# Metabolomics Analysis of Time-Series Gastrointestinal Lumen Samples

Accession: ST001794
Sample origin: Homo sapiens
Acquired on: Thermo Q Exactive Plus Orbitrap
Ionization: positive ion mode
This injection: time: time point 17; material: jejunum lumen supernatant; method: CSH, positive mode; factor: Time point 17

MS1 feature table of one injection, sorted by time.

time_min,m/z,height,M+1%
0.46,242.140,1.2e5,-
0.46,199.181,1.2e5,-
0.46,366.215,1.1e5,-
0.46,254.176,1.1e5,-
0.46,242.176,1.1e5,-
0.47,544.270,5.9e5,-
0.47,325.250,5.9e5,29
0.47,198.150,5.4e5,-
0.47,336.239,3.6e5,-
0.47,300.218,3.0e5,-
0.47,167.107,2.7e5,-
0.47,304.177,2.2e5,-
0.47,244.155,1.8e5,-
0.47,348.240,1.6e5,-
0.47,321.183,1.6e5,-
0.47,276.182,1.4e5,-
0.47,165.092,1.4e5,-
0.47,185.118,1.3e5,-
0.47,230.140,1.3e5,-
0.47,336.203,1.3e5,-
0.47,213.229,1.2e5,-
0.47,255.171,1.2e5,-
0.47,181.123,1.1e5,-
0.48,499.322,6.9e5,-
0.48,467.283,4.9e5,-
0.48,129.331,4.7e5,-
0.48,216.160,4.3e5,-
0.48,397.271,3.8e5,-
0.48,212.166,3.6e5,-
0.48,531.349,3.4e5,-
0.48,318.192,3.3e5,-
0.48,129.334,3.2e5,-
0.48,332.245,3.2e5,-
0.48,288.218,3.1e5,-
0.48,333.146,2.9e5,-
0.48,123.081,2.9e5,-
0.48,312.218,2.8e5,-
0.48,366.251,2.5e5,-
0.48,211.134,2.0e5,-
0.48,262.166,2.0e5,-
0.48,274.203,1.9e5,-
0.48,227.129,1.8e5,-
0.48,193.123,1.8e5,-
0.48,120.571,1.8e5,-
0.48,304.213,1.7e5,-
0.48,202.145,1.4e5,-
0.48,609.330,1.4e5,-
0.48,258.099,1.4e5,-
0.48,234.134,1.2e5,-
0.48,214.958,1.1e5,-
0.48,360.239,1.1e5,-
0.48,354.214,7.7e5,-
0.48,231.171,5.5e5,-
0.48,236.169,5.2e5,-
0.48,229.145,4.5e5,-
0.48,149.060,4.3e5,-
0.48,1043.569,3.6e5,-
0.48,590.423,3.3e5,-
0.48,538.253,3.2e5,-
0.48,346.224,3.2e5,-
0.48,171.102,2.6e5,-
0.48,248.150,2.6e5,-
0.48,350.255,2.4e5,-
0.48,245.223,2.1e5,-
0.48,222.186,1.7e5,-
0.48,256.155,1.6e5,-
0.48,280.265,1.3e5,-
0.48,392.230,1.3e5,-
0.48,199.145,1.2e5,-
0.48,514.322,1.2e5,-
0.48,344.244,1.2e5,-
0.49,320.208,5.2e5,-
0.49,125.074,3.5e5,-
0.49,347.161,3.0e5,-
0.49,125.077,2.5e5,-
0.49,311.148,2.5e5,-
0.49,318.229,2.3e5,-
0.49,227.165,2.1e5,-
0.49,214.071,2.0e5,-
0.49,1059.536,2.0e5,-
0.49,186.222,1.8e5,-
0.49,397.308,1.7e5,-
0.49,225.149,1.6e5,-
0.49,216.197,1.5e5,-
0.49,292.176,1.5e5,-
0.49,420.261,1.5e5,-
0.49,211.096,1.3e5,-
0.49,376.235,1.2e5,-
0.50,937.616,7.8e5,53
0.50,558.349,7.4e5,-
0.50,540.338,7.2e5,-
0.50,266.174,6.4e5,-
0.50,522.326,6.3e5,-
0.50,603.406,5.8e5,-
0.50,338.234,5.5e5,-
0.50,252.218,4.9e5,-
0.50,504.317,4.9e5,-
0.50,180.175,4.4e5,-
0.50,356.244,3.6e5,-
0.50,402.287,3.5e5,-
0.50,481.330,3.1e5,-
0.50,362.219,2.7e5,-
0.50,309.228,2.7e5,-
0.50,209.155,2.4e5,-
0.50,509.361,2.3e5,-
0.50,180.160,1.9e5,-
0.50,164.137,1.6e5,-
0.50,183.139,1.6e5,-
0.51,334.187,3.7e5,-
0.51,299.234,3.2e5,-
0.51,142.160,2.6e5,-
0.51,381.313,2.2e5,-
0.51,128.062,2.2e5,-
0.51,296.260,2.1e5,-
0.51,326.234,2.0e5,-
0.51,208.170,1.5e5,-
0.51,524.371,6.3e5,-
0.51,497.360,5.0e5,-
0.51,553.424,4.6e5,-
0.51,120.834,4.5e5,-
0.51,315.135,4.5e5,-
0.51,504.268,4.4e5,-
0.51,567.439,4.1e5,-
0.51,976.686,3.9e5,-
0.51,485.292,3.4e5,-
0.51,238.398,3.2e5,-
0.51,141.070,2.8e5,-
0.51,245.187,2.2e5,-
0.51,539.408,2.1e5,-
0.52,214.181,4.1e5,-
0.52,273.125,3.6e5,-
0.52,303.135,1.6e5,-
0.52,465.335,1.3e5,-
0.53,510.282,7.0e5,25
0.53,348.276,5.4e5,-
0.53,169.123,4.1e5,-
0.53,446.313,3.2e5,-
0.53,151.112,3.2e5,-
0.53,320.245,2.9e5,-
0.53,572.253,2.3e5,-
0.53,308.208,2.2e5,-
0.53,201.113,2.2e5,-
0.53,278.161,2.2e5,-
0.53,276.145,1.8e5,-
0.53,294.244,1.6e5,-
0.53,195.139,1.5e5,-
0.53,495.381,8.0e5,-
0.53,364.235,7.4e5,-
0.53,472.306,6.3e5,-
0.53,474.345,6.2e5,-
0.53,322.187,3.2e5,-
0.53,350.219,2.9e5,-
0.53,400.307,1.8e5,-
0.53,354.265,1.8e5,-
0.53,341.159,1.7e5,-
0.53,365.107,1.5e5,-
0.53,404.266,1.4e5,-
0.53,366.250,1.2e5,-
0.53,291.197,1.1e5,-
0.53,390.250,1.1e5,-
0.54,353.195,2.0e5,-
0.54,196.160,1.3e5,-
0.54,258.099,1.1e5,-
0.55,492.272,2.9e5,-
0.55,197.166,1.9e5,-
0.55,178.123,1.6e5,-
0.55,554.243,1.3e5,-
0.55,214.113,1.2e5,-
0.56,193.160,4.2e5,20
0.56,494.350,3.6e5,-
0.56,481.300,3.6e5,-
0.56,214.075,3.1e5,-
0.56,175.149,2.8e5,10
0.56,211.170,2.7e5,-
0.56,360.276,2.6e5,-
0.56,386.292,2.5e5,-
0.56,539.303,1.6e5,-
0.56,315.302,1.5e5,-
0.56,480.334,1.4e5,-
0.56,374.255,1.1e5,-
0.56,506.293,5.5e5,-
0.56,379.297,4.3e5,21
0.56,528.275,4.2e5,-
0.56,292.265,4.1e5,-
0.56,320.208,3.4e5,-
0.56,144.983,3.2e5,-
0.56,529.369,3.1e5,-
0.56,340.250,2.5e5,-
0.56,239.129,2.0e5,-
0.56,284.187,2.0e5,-
0.56,163.076,1.8e5,-
0.56,261.111,1.8e5,-
0.56,196.181,1.5e5,-
0.56,436.344,1.5e5,-
0.57,292.177,6.1e5,-
0.57,412.307,5.9e5,-
0.57,214.035,4.6e5,-
0.57,220.935,2.0e5,-
0.57,215.128,1.8e5,-
0.57,146.981,1.7e5,-
0.57,504.317,1.6e5,-
0.57,341.250,1.3e5,-
0.57,226.952,1.2e5,-
0.58,380.266,2.2e5,-
0.58,198.178,1.5e5,-
0.59,366.265,7.7e5,-
0.59,214.148,5.0e5,11
0.59,384.276,4.4e5,-
0.59,330.265,4.1e5,-
0.59,465.334,3.8e5,-
0.59,471.292,1.8e5,-
0.59,383.329,1.4e5,-
0.59,930.104,4.1e5,111
0.59,635.375,2.7e5,-
0.59,123.843,2.2e5,-
0.59,354.265,1.7e5,-
0.59,145.102,1.7e5,-
0.59,123.845,1.4e5,-
0.60,1370.934,5.9e5,85
0.60,224.912,5.8e5,-
0.60,225.156,5.7e5,-
0.60,493.365,5.6e5,-
0.60,321.259,4.6e5,-
0.60,925.633,4.4e5,-
0.60,523.413,4.3e5,-
0.60,201.164,4.1e5,-
0.60,1143.271,3.8e5,109
0.60,128.062,2.3e5,-
0.60,216.080,1.2e5,-
0.61,450.143,6.0e5,-
0.61,231.110,2.3e5,-
0.61,214.144,2.2e5,-
0.61,1154.763,1.9e5,-
0.61,133.102,1.6e5,-
0.61,440.279,3.7e5,-
0.61,260.151,3.1e5,-
0.61,243.124,2.9e5,-
0.61,140.998,1.2e5,-
0.62,506.350,4.6e5,-
0.63,693.954,2.4e5,-
0.63,482.350,1.7e5,-
0.64,230.401,5.8e5,-
0.64,236.169,4.7e5,-
0.64,538.431,3.3e5,-
0.64,510.321,2.8e5,-
0.64,949.618,2.5e5,-
0.64,478.249,2.4e5,-
0.64,591.321,1.9e5,-
0.64,589.305,4.7e5,-
0.64,327.010,3.5e5,-
0.64,329.006,3.4e5,-
0.64,230.408,3.2e5,-
0.64,497.349,1.9e5,-
0.65,214.035,4.9e5,-
0.65,149.024,2.7e5,-
0.65,197.168,1.1e5,-
0.66,583.257,5.0e5,34
0.66,525.392,4.3e5,-
0.66,300.146,3.6e5,-
0.66,553.424,3.0e5,-
0.66,530.347,2.0e5,-
0.66,519.332,1.9e5,-
0.66,200.075,1.7e5,-
0.66,965.586,1.4e5,-
0.66,494.287,6.7e5,18
0.66,410.292,5.3e5,-
0.66,214.145,4.3e5,-
0.66,556.258,3.8e5,-
0.66,356.244,2.6e5,-
0.66,360.312,2.2e5,-
0.66,311.186,2.1e5,-
0.66,562.275,1.8e5,-
0.67,404.302,2.4e5,-
0.67,437.375,2.4e5,-
0.67,364.234,2.2e5,-
0.67,214.071,1.7e5,-
0.67,436.344,1.7e5,-
0.67,624.246,1.5e5,-
0.68,508.365,7.1e5,31
0.68,442.318,4.5e5,-
0.68,472.344,2.7e5,34
0.68,478.354,2.3e5,-
0.68,490.355,1.7e5,-
0.68,228.106,1.2e5,-
0.69,460.271,2.0e5,-
0.69,214.032,5.0e5,-
0.69,142.004,2.6e5,-
0.69,318.302,1.9e5,-
0.69,188.055,1.6e5,-
0.69,138.128,1.1e5,-
0.70,214.075,4.0e5,-
0.70,465.305,3.4e5,-
0.70,172.170,3.4e5,-
0.70,249.207,2.5e5,-
0.70,406.245,1.2e5,-
0.71,301.286,5.1e5,-
0.71,583.258,3.7e5,-
0.71,437.376,2.4e5,-
0.71,415.318,2.3e5,-
0.71,209.155,2.0e5,-
0.71,167.013,1.8e5,-
0.71,256.228,1.6e5,-
0.71,302.234,1.5e5,-
0.71,460.376,1.2e5,-
0.72,444.333,2.2e5,-
0.72,196.179,1.4e5,-
0.72,290.270,1.2e5,-
0.72,421.258,1.1e5,-
0.73,216.196,6.1e5,-
0.73,414.371,6.0e5,-
0.73,385.319,4.5e5,-
0.73,399.335,2.4e5,-
0.73,224.201,1.8e5,-
0.73,388.307,1.7e5,-
0.73,198.196,1.1e5,-
0.73,135.102,4.7e5,-
0.73,509.397,1.3e5,-
0.73,217.163,1.2e5,-
0.74,269.166,4.8e5,-
0.74,253.181,2.2e5,-
0.75,227.201,4.6e5,-
0.75,149.060,3.9e5,-
0.75,381.265,1.8e5,-
0.75,498.381,1.6e5,-
0.76,492.310,5.5e5,-
0.76,237.186,4.0e5,-
0.76,414.324,3.6e5,-
0.76,510.381,2.2e5,-
0.76,337.237,1.7e5,-
0.76,196.181,1.6e5,-
0.76,219.175,1.4e5,-
0.76,352.286,1.4e5,-
0.76,180.160,1.3e5,-
0.76,320.258,1.1e5,-
0.76,254.249,6.6e5,-
0.76,332.281,5.3e5,-
0.76,191.180,3.9e5,-
0.76,298.275,3.6e5,-
0.76,376.307,3.5e5,-
0.76,280.265,2.6e5,-
0.76,302.142,1.9e5,-
0.76,343.333,1.7e5,-
0.76,219.196,1.2e5,-
0.77,214.031,4.3e5,-
0.77,302.307,1.1e5,-
0.80,356.911,1.9e5,-
0.80,273.171,1.5e5,-
0.80,288.923,4.9e5,-
0.80,350.894,1.2e5,-
0.80,346.882,1.1e5,-
0.81,220.935,3.0e5,-
0.82,214.034,4.7e5,12
0.82,125.987,2.3e5,-
0.83,282.906,1.1e5,-
0.83,394.297,2.8e5,-
0.84,412.307,2.7e5,36
0.85,278.894,1.8e5,-
0.86,360.312,1.1e5,-
0.87,272.259,3.4e5,-
0.87,254.249,2.0e5,-
0.87,325.202,1.8e5,-
0.88,416.318,3.8e5,31
0.89,434.328,3.0e5,29
0.89,198.179,1.7e5,-
0.90,298.275,4.1e5,26
0.90,322.239,2.3e5,14
0.90,198.177,2.3e5,-
0.90,327.079,1.6e5,-
0.90,492.311,1.5e5,33
0.90,277.181,1.3e5,-
0.90,392.317,1.1e5,-
0.91,214.145,4.1e5,-
0.91,221.118,1.6e5,-
0.91,540.309,1.5e5,-
0.91,372.137,1.4e5,-
0.91,196.162,1.3e5,-
0.92,325.239,1.9e5,18
0.93,396.312,3.8e5,30
0.93,421.292,1.3e5,-
0.93,414.323,1.1e5,-
0.94,490.292,2.3e5,33
0.94,146.981,1.5e5,-
0.94,448.329,1.2e5,-
0.94,307.228,1.2e5,-
0.96,226.952,2.3e5,-
0.99,178.123,1.2e5,-
0.99,219.196,1.1e5,-
0.99,124.087,1.2e5,-
1.01,294.208,3.5e5,20
1.02,322.239,2.7e5,13
1.02,214.071,2.3e5,-
1.02,200.202,1.9e5,-
1.02,221.118,1.6e5,-
1.03,214.151,3.1e5,-
1.03,142.083,1.5e5,-
1.03,384.312,1.3e5,-
1.03,438.360,1.1e5,-
1.03,578.279,1.3e5,-
1.03,446.329,1.3e5,-
1.03,523.496,1.1e5,-
